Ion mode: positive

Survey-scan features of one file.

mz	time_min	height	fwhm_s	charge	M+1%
535.510	15.90	4.9e1	6	-	-
186.984	15.90	3.8e1	5	-	-
660.641	15.90	9.1e1	20	-	-
654.631	15.90	7.9e1	7	-	-
664.656	15.90	7.9e1	5	-	-
561.517	15.90	5.9e1	4	-	-
103.954	15.90	2.2e1	13	-	-
635.618	15.91	6.8e1	6	-	-
525.519	15.91	6.2e1	5	-	-
158.974	15.91	3.3e1	5	-	-
621.602	15.92	8.0e1	3	-	-
480.421	15.92	4.5e1	5	-	-
182.964	15.92	4.4e1	7	-	-
397.253	15.92	2.6e1	3	-	-
585.471	15.92	2.1e1	4	-	-
581.564	15.93	8.8e1	5	-	-
603.556	15.93	7.1e1	7	-	-
544.474	15.93	4.3e1	6	-	-
478.418	15.93	3.1e1	3	-	-
736.734	15.93	2.5e1	4	-	-
658.636	15.94	8.5e1	6	-	-
441.316	15.94	5.2e1	5	-	-
626.539	15.94	3.9e1	4	-	-
537.508	15.95	6.6e1	11	-	-
546.493	15.95	6.5e1	6	-	-
694.681	15.95	5.7e1	4	-	-
693.689	15.95	4.2e1	2	-	-
571.559	15.95	2.9e1	3	-	-
165.986	15.95	1.9e1	4	-	-
111.521	15.95	7.4e1	12	-	-
611.600	15.95	6.7e1	4	-	-
574.530	15.96	9.0e1	3	-	-
664.664	15.96	8.5e1	3	-	-
678.678	15.96	8.1e1	10	-	-
510.491	15.96	7.7e1	4	1	51
551.525	15.97	7.9e1	18	-	-
642.587	15.97	7.1e1	23	-	-
514.524	15.97	4.4e1	3	-	-
659.591	15.97	4.2e1	4	-	-
704.701	15.98	6.0e1	4	-	-
643.582	15.98	4.1e1	4	-	-
756.729	15.98	2.5e1	7	-	-
596.601	15.99	9.5e1	4	-	-
470.458	15.99	3.9e1	3	-	-
687.639	15.99	3.6e1	6	-	-
589.536	16.00	5.5e1	5	-	-
690.682	16.01	7.2e1	9	-	-
141.987	16.01	5.5e1	20	-	-
142.993	16.01	3.0e1	14	-	-
497.476	16.01	2.8e1	6	-	-
644.611	16.01	9.5e1	5	-	-
624.647	16.01	9.3e1	4	-	-
607.586	16.01	8.6e1	2	-	-
518.461	16.01	4.9e1	6	-	-
731.689	16.01	2.3e1	6	-	-
525.524	16.02	5.1e1	4	-	-
621.606	16.03	6.9e1	4	-	-
629.579	16.03	5.4e1	7	-	-
626.595	16.04	7.3e1	5	-	-
692.698	16.04	6.6e1	6	-	-
671.602	16.04	4.3e1	4	-	-
579.564	16.05	8.5e1	10	-	-
647.615	16.05	7.6e1	3	-	-
609.604	16.05	6.9e1	6	-	-
631.584	16.05	6.2e1	4	-	-
570.577	16.05	5.6e1	4	-	-
611.605	16.05	5.2e1	3	-	-
484.474	16.05	4.6e1	4	-	-
527.544	16.05	3.7e1	7	-	-
672.635	16.06	8.5e1	9	-	-
549.510	16.06	5.7e1	10	-	-
494.469	16.06	5.2e1	6	-	-
587.506	16.06	4.5e1	4	-	-
136.018	16.06	2.4e1	7	-	-
510.496	16.06	8.8e1	8	-	-
597.604	16.06	6.1e1	9	-	-
572.504	16.06	5.4e1	6	-	-
182.968	16.06	3.9e1	4	-	-
514.532	16.06	2.9e1	3	-	-
170.097	16.06	1.6e1	5	-	-
526.531	16.07	8.8e1	7	-	-
635.621	16.07	8.3e1	5	-	-
589.548	16.07	6.4e1	4	-	-
529.536	16.07	1.8e1	6	-	-
676.663	16.08	8.5e1	15	-	-
523.498	16.08	4.6e1	2	-	-
530.467	16.08	3.5e1	4	-	-
506.463	16.09	5.3e1	6	-	-
703.643	16.09	4.4e1	12	-	-
720.708	16.09	3.4e1	3	-	-
527.521	16.09	3.3e1	5	-	-
100.008	16.09	1.9e1	4	-	-
226.955	16.10	6.7e1	13	-	-
532.463	16.10	5.6e1	3	-	-
470.453	16.10	3.2e1	4	-	-
129.989	16.10	2.0e1	3	-	-
147.941	16.10	1.8e1	6	-	-
534.500	16.11	8.4e1	14	-	-
520.483	16.11	6.6e1	6	-	-
645.600	16.11	5.7e1	4	-	-
103.955	16.11	2.9e1	11	-	-
558.488	16.12	3.7e1	3	-	-
141.956	16.12	1.7e1	4	-	-
574.525	16.12	8.5e1	8	-	-
628.574	16.12	7.9e1	3	-	-
560.508	16.12	7.0e1	10	-	-
575.533	16.12	5.4e1	3	-	-
572.525	16.12	4.7e1	4	-	-
693.688	16.12	4.2e1	7	-	-
730.717	16.12	4.0e1	10	-	-
567.565	16.13	8.6e1	8	-	-
617.566	16.13	6.7e1	5	-	-
537.508	16.13	5.4e1	6	-	-
661.640	16.13	5.3e1	8	-	-
652.650	16.14	9.3e1	5	-	-
184.991	16.14	7.9e1	4	-	-
186.982	16.14	3.4e1	15	-	-
577.544	16.15	8.7e1	6	-	-
508.480	16.15	7.9e1	7	-	-
690.681	16.15	7.7e1	6	-	-
651.647	16.15	7.1e1	6	-	-
633.615	16.15	6.1e1	4	-	-
102.082	16.15	2.3e1	14	-	-
430.910	16.16	3.5e1	7	-	-
746.732	16.16	3.0e1	8	-	-
170.103	16.16	1.9e1	3	-	-
549.495	16.17	5.4e1	5	-	-
158.968	16.17	5.2e1	6	-	-
494.483	16.17	3.8e1	6	-	-
149.936	16.17	1.6e1	3	-	-
763.501	16.17	1.5e1	5	-	-
600.554	16.17	7.1e1	3	-	-
623.613	16.17	6.7e1	4	-	-
597.590	16.17	5.8e1	3	-	-
535.501	16.17	4.7e1	8	-	-
695.654	16.17	4.3e1	5	-	-
112.517	16.17	2.6e1	7	-	-
624.627	16.18	9.4e1	5	-	-
512.514	16.18	7.8e1	8	-	-
647.616	16.18	7.4e1	10	-	-
456.467	16.18	2.3e1	3	-	-
541.553	16.19	4.8e1	3	-	-
689.664	16.19	3.8e1	5	-	-
678.665	16.20	8.9e1	8	-	-
560.507	16.20	7.4e1	11	-	-
721.595	16.20	3.0e1	5	-	-
566.883	16.20	2.2e1	4	-	-
679.638	16.21	4.9e1	5	-	-
146.985	16.21	4.3e1	7	-	-
683.628	16.21	3.2e1	4	-	-
750.696	16.21	2.6e1	3	-	-
727.676	16.21	2.5e1	4	-	-
182.958	16.21	1.9e1	4	-	-
464.412	16.21	1.7e1	6	-	-
384.333	16.21	1.6e1	5	-	-
738.694	16.21	1.6e1	4	-	-
569.579	16.22	6.2e1	4	-	-
143.960	16.22	5.5e1	8	-	-
545.480	16.22	4.1e1	4	-	-
111.522	16.22	3.7e1	8	-	-
509.473	16.22	3.1e1	8	-	-
628.573	16.23	6.9e1	7	-	-
528.535	16.23	3.4e1	7	-	-
486.494	16.23	2.4e1	7	-	-
761.661	16.23	1.9e1	4	-	-
676.668	16.23	8.4e1	3	-	-
184.987	16.23	7.8e1	11	-	-
692.692	16.23	5.7e1	3	-	-
661.643	16.23	5.6e1	4	-	-
546.487	16.23	5.3e1	3	-	-
708.711	16.23	3.8e1	6	-	-
504.432	16.23	2.8e1	3	-	-
456.449	16.23	2.2e1	4	-	-
184.991	16.24	6.9e1	4	-	-
637.628	16.24	6.2e1	5	-	-
573.505	16.24	3.9e1	5	-	-
479.422	16.24	1.8e1	5	-	-
563.524	16.25	5.8e1	9	-	-
714.673	16.25	4.7e1	8	-	-
140.993	16.25	4.0e1	5	-	-
747.702	16.25	2.2e1	4	-	-
605.567	16.26	8.8e1	8	-	-
663.642	16.26	7.2e1	4	-	-
480.436	16.26	3.8e1	6	-	-
530.458	16.26	2.5e1	3	-	-
522.490	16.27	9.2e1	5	-	-
483.457	16.27	2.5e1	7	-	-
313.241	16.27	1.8e1	7	-	-
593.581	16.28	9.3e1	8	-	-
581.569	16.28	9.1e1	12	-	-
609.606	16.28	9.0e1	5	-	-
534.501	16.28	7.2e1	4	-	-
702.671	16.28	6.4e1	7	-	-
664.650	16.28	9.4e1	2	-	-
146.981	16.28	4.8e1	10	-	-
338.333	16.28	3.7e1	5	-	-
513.512	16.28	2.6e1	3	-	-
113.016	16.28	2.2e1	7	-	-
688.668	16.29	8.7e1	5	-	-
670.627	16.29	5.3e1	2	-	-
